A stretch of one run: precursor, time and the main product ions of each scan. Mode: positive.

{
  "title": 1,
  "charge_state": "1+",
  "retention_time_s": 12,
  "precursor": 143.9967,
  "moz": [84.9597, 122.0190, 120.0235, 102.9703, 97.0076, 121.9663, 125.9641, 120.9808, 102.9481, 78.9972, 119.9509, 102.0126],
  "rel_int": [1000, 424, 354, 242, 143, 78, 56, 56, 53, 27, 25, 24]
}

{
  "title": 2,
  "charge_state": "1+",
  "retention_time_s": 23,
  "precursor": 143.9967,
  "moz": [84.9597, 122.0192, 120.0235, 97.0076, 102.9701, 121.9666, 102.0133, 120.9808, 60.9870, 78.9974],
  "rel_int": [1000, 533, 483, 197, 146, 66, 60, 24, 24, 23]
}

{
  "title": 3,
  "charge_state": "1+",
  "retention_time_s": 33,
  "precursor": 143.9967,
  "moz": [84.9597, 120.0235, 122.0191, 102.9703, 97.0075, 121.9661, 120.9809, 102.0132],
  "rel_int": [1000, 483, 480, 157, 157, 64, 52, 22]
}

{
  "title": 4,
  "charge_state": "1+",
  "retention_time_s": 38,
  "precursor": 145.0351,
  "moz": [122.0191, 84.9597, 121.9659, 97.0076, 102.9704, 104.0082, 145.0344],
  "rel_int": [1000, 163, 114, 81, 25, 22, 20]
}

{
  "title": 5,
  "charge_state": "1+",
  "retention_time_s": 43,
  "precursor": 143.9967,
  "moz": [84.9597, 122.0191, 120.0235, 97.0075, 102.9701, 121.9661, 120.9808, 78.9971, 102.0131],
  "rel_int": [1000, 543, 507, 172, 154, 65, 54, 28, 27]
}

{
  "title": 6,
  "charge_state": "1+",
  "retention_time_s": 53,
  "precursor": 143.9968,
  "moz": [84.9598, 122.0192, 120.0236, 97.0075, 102.9701, 121.9660, 102.0129, 120.9809, 56.9653, 102.9483, 78.9974],
  "rel_int": [1000, 443, 427, 162, 149, 50, 46, 25, 24, 22, 20]
}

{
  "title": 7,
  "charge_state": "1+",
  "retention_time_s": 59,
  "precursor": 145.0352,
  "moz": [122.0192, 84.9598, 121.9664, 97.0078, 102.9703],
  "rel_int": [1000, 201, 130, 92, 22]
}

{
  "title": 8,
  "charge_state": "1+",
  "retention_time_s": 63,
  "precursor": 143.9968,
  "moz": [84.9598, 122.0192, 120.0236, 102.9703, 97.0077, 102.0130, 121.9661, 78.9973, 102.9484, 121.0272],
  "rel_int": [1000, 494, 441, 166, 154, 63, 52, 46, 23, 20]
}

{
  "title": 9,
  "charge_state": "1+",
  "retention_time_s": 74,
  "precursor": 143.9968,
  "moz": [84.9598, 122.0192, 120.0236, 102.9703, 97.0077, 121.9665, 102.0133, 78.9973, 120.9812],
  "rel_int": [1000, 518, 459, 163, 149, 56, 47, 25, 21]
}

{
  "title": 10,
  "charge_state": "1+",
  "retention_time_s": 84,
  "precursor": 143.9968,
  "moz": [84.9598, 120.0236, 122.0193, 102.9701, 97.0075, 121.9663, 102.0130, 78.9972, 60.9869, 120.9809],
  "rel_int": [1000, 500, 469, 201, 175, 59, 24, 22, 22, 21]
}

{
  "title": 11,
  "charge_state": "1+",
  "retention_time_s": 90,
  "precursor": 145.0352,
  "moz": [122.0192, 84.9598, 121.9659, 97.0076, 104.0089],
  "rel_int": [1000, 211, 112, 66, 51]
}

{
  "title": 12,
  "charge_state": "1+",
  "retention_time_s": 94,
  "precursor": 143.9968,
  "moz": [84.9597, 122.0192, 120.0235, 97.0075, 102.9700, 121.9658, 120.9810, 102.0133, 78.9970, 120.9645],
  "rel_int": [1000, 524, 509, 160, 157, 94, 52, 49, 46, 21]
}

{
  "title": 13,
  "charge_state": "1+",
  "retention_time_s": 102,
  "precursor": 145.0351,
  "moz": [122.0192, 84.9597, 121.9659, 97.0075, 104.0084, 78.9972],
  "rel_int": [1000, 171, 106, 96, 24, 24]
}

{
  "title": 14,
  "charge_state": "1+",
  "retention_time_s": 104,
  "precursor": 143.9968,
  "moz": [84.9597, 120.0235, 122.0191, 102.9701, 97.0074, 121.9662, 78.9972, 102.0127, 120.9808],
  "rel_int": [1000, 535, 473, 215, 164, 72, 51, 23, 22]
}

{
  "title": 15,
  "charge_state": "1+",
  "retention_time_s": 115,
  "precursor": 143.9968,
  "moz": [84.9598, 120.0236, 122.0192, 121.9661, 97.0077, 102.9703, 62.9294, 78.9972, 102.0132, 103.9557, 60.9580, 60.9868, 120.9646, 104.0088],
  "rel_int": [1000, 917, 909, 534, 224, 148, 97, 86, 78, 44, 35, 27, 23, 20]
}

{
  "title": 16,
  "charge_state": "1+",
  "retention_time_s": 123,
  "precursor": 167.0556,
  "moz": [84.9598, 167.0554, 102.9702, 149.0447, 142.9671, 120.9810, 125.9642, 143.9968, 126.9553],
  "rel_int": [1000, 173, 170, 75, 62, 58, 51, 43, 31]
}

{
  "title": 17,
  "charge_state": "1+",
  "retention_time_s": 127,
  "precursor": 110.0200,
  "moz": [87.0040, 77.9989, 96.0093, 67.0546, 90.9477],
  "rel_int": [1000, 129, 91, 55, 22]
}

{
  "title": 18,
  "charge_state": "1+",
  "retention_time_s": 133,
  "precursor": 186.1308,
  "moz": [163.1150, 186.1276, 93.0367, 79.0211, 122.9645, 95.0157, 88.0218, 61.0108, 77.0054, 121.9661, 145.1041, 120.9642, 75.0264, 107.0519, 63.9275, 62.9900, 163.9878, 176.2035, 58.9148],
  "rel_int": [1000, 987, 690, 441, 400, 372, 365, 279, 172, 146, 135, 94, 90, 88, 82, 81, 80, 76, 66]
}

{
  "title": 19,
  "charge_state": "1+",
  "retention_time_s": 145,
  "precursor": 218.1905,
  "moz": [218.1909, 154.9740, 136.9636, 153.9367, 135.9262, 111.9680, 214.8707, 176.0241, 114.8494, 110.9363, 78.9823],
  "rel_int": [1000, 638, 351, 282, 240, 73, 70, 64, 62, 61, 52]
}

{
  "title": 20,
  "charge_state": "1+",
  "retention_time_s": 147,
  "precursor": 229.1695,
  "moz": [229.1697, 187.1831, 194.0200],
  "rel_int": [1000, 25, 24]
}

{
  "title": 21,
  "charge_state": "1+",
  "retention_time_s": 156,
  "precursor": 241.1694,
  "moz": [241.1696, 100.9234, 69.0703, 76.0937, 168.0309, 57.0797],
  "rel_int": [1000, 28, 27, 26, 24, 21]
}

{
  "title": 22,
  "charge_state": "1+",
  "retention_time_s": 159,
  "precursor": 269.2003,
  "moz": [269.2008, 69.0704, 123.1166, 102.0287, 94.0866, 243.8741, 68.9638, 94.1320, 63.0362],
  "rel_int": [1000, 27, 27, 26, 26, 26, 24, 22, 19]
}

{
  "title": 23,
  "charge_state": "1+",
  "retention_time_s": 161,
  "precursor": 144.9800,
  "moz": [121.9661, 62.9294, 103.9555, 144.9821],
  "rel_int": [1000, 208, 137, 43]
}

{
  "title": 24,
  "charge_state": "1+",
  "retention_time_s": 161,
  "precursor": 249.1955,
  "moz": [249.1961, 190.1592, 170.9317],
  "rel_int": [1000, 149, 39]
}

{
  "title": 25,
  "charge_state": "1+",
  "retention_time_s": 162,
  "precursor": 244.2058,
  "moz": [244.2074, 193.8007, 82.9977],
  "rel_int": [1000, 37, 34]
}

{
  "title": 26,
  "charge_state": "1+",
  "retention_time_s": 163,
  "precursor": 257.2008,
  "moz": [257.2010, 198.1269, 170.2043],
  "rel_int": [1000, 34, 22]
}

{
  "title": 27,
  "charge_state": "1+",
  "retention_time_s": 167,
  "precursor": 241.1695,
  "moz": [241.1694, 131.9745],
  "rel_int": [1000, 25]
}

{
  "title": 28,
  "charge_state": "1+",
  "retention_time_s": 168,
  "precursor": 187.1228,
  "moz": [187.1225, 122.9644, 88.0213, 83.0854],
  "rel_int": [1000, 33, 26, 7]
}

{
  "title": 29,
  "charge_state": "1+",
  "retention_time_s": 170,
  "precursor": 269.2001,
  "moz": [269.2017, 107.9484, 183.0528, 108.1087],
  "rel_int": [1000, 56, 50, 49]
}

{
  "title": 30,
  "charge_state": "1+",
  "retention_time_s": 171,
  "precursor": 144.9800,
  "moz": [121.9661, 62.9294, 103.9555, 144.9821],
  "rel_int": [1000, 181, 131, 37]
}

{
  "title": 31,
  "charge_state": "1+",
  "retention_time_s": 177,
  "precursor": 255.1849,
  "moz": [255.1852, 202.1455, 62.9916],
  "rel_int": [1000, 54, 40]
}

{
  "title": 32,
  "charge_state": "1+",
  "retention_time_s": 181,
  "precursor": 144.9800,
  "moz": [121.9660, 62.9294, 103.9555, 144.9819],
  "rel_int": [1000, 201, 104, 32]
}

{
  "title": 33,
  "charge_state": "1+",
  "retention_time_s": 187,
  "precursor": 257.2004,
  "moz": [257.2013, 62.9974, 121.1060, 82.0985, 148.9054],
  "rel_int": [1000, 60, 58, 52, 49]
}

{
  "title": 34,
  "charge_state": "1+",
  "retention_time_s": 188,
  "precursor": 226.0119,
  "moz": [73.9462, 216.0085, 109.1276],
  "rel_int": [1000, 880, 838]
}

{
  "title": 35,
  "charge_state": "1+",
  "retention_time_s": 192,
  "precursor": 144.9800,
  "moz": [121.9660, 62.9294, 103.9553, 144.9822],
  "rel_int": [1000, 206, 155, 32]
}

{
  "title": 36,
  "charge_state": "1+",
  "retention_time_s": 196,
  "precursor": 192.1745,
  "moz": [192.1745, 148.1121, 50.0806],
  "rel_int": [1000, 89, 15]
}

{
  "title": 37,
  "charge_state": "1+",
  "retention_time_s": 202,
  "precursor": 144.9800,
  "moz": [121.9660, 62.9294, 103.9554, 144.9826, 120.9651],
  "rel_int": [1000, 203, 133, 35, 29]
}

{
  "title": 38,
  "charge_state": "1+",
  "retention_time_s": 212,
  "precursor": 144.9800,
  "moz": [121.9661, 62.9295, 103.9554, 144.9821],
  "rel_int": [1000, 212, 158, 47]
}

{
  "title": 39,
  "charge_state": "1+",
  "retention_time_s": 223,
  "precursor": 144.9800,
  "moz": [121.9661, 62.9295, 103.9556, 120.9648],
  "rel_int": [1000, 179, 141, 26]
}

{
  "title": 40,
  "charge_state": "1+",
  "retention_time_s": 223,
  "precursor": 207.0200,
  "moz": [115.9640, 133.9743, 184.0014, 165.9912, 148.1129, 116.9722, 149.1698, 148.0882, 102.9900, 51.0431],
  "rel_int": [1000, 234, 114, 54, 37, 33, 28, 26, 25, 22]
}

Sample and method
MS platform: Q Exactive
Method: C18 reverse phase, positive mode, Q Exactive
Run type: blank
Data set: CMI - SEED - Cecum Metabolomics
Tags: rat, cecum, SEED, CMI
